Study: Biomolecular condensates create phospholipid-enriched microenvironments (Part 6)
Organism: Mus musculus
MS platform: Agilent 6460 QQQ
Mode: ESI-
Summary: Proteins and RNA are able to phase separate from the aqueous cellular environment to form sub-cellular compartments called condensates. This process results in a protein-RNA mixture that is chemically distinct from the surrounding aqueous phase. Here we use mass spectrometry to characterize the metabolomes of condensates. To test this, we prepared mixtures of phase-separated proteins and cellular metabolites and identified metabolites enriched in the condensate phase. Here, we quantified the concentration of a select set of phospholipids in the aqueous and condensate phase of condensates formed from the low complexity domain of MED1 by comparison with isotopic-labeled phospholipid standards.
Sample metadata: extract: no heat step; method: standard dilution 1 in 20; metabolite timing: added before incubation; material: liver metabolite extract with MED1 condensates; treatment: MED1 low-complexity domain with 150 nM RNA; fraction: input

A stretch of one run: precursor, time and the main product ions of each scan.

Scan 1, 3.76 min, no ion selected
288.290;100.0

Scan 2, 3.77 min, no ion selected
241.200;100.0

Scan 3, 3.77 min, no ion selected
241.000;100.0

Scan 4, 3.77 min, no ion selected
288.290;100.0

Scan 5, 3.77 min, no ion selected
241.200;100.0

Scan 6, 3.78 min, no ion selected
241.000;100.0

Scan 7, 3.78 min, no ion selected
288.290;100.0

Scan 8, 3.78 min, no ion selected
241.200;100.0

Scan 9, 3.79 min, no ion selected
241.000;100.0

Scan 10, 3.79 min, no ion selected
288.290;100.0

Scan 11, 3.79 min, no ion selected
241.200;100.0

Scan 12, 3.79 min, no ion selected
241.000;100.0

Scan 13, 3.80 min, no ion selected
288.290;100.0

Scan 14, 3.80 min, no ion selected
241.200;100.0

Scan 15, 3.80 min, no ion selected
241.000;100.0

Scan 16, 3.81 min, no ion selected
288.290;100.0

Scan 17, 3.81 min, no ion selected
241.200;100.0

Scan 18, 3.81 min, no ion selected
241.000;100.0

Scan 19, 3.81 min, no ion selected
288.290;100.0

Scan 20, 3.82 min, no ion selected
241.200;100.0

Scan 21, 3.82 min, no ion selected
241.000;100.0

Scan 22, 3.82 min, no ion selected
288.290;100.0

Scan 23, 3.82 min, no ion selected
241.200;100.0

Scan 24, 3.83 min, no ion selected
241.000;100.0

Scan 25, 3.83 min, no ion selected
288.290;100.0

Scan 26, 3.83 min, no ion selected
241.200;100.0

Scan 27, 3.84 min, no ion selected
241.000;100.0

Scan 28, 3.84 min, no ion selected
288.290;100.0

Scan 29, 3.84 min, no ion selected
241.200;100.0

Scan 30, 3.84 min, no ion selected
241.000;100.0

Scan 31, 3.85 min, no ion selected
288.290;100.0

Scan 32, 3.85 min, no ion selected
241.200;100.0

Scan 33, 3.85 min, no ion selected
241.000;100.0

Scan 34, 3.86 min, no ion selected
288.290;100.0

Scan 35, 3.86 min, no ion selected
241.200;100.0

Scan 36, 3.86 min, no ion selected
241.000;100.0

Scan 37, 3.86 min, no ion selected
288.290;100.0

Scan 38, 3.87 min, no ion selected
241.200;100.0

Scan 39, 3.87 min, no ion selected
241.000;100.0

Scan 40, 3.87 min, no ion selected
288.290;100.0

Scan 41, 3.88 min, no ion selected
241.200;100.0

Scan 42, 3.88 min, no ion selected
241.000;100.0

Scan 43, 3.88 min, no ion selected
288.290;100.0

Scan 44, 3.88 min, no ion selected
241.200;100.0

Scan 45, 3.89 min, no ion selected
241.000;100.0

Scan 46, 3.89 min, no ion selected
288.290;100.0

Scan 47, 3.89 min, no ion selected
241.200;100.0

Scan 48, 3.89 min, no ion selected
241.000;100.0

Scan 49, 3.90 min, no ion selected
288.290;100.0

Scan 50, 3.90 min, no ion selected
241.200;100.0

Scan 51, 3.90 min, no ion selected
241.000;100.0

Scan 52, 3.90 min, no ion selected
288.290;100.0

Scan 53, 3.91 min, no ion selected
241.200;100.0

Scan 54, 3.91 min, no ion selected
241.000;100.0

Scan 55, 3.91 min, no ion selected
255.200;100.0

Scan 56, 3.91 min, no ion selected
288.290;100.0

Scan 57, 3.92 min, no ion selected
241.200;100.0

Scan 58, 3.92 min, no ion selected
241.000;100.0

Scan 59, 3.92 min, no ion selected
255.200;100.0

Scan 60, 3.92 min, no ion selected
288.290;100.0

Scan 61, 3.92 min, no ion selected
241.200;100.0

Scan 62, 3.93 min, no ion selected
241.000;100.0

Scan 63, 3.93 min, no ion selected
255.200;100.0

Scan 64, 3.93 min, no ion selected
288.290;100.0

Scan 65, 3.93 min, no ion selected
241.200;100.0

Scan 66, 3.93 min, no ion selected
241.000;100.0

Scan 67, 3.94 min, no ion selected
255.200;100.0

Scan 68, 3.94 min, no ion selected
288.290;100.0

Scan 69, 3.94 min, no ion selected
241.200;100.0

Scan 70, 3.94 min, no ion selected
241.000;100.0

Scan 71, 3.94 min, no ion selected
255.200;100.0

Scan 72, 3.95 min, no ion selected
288.290;100.0

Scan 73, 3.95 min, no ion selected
241.200;100.0

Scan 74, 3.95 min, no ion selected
241.000;100.0
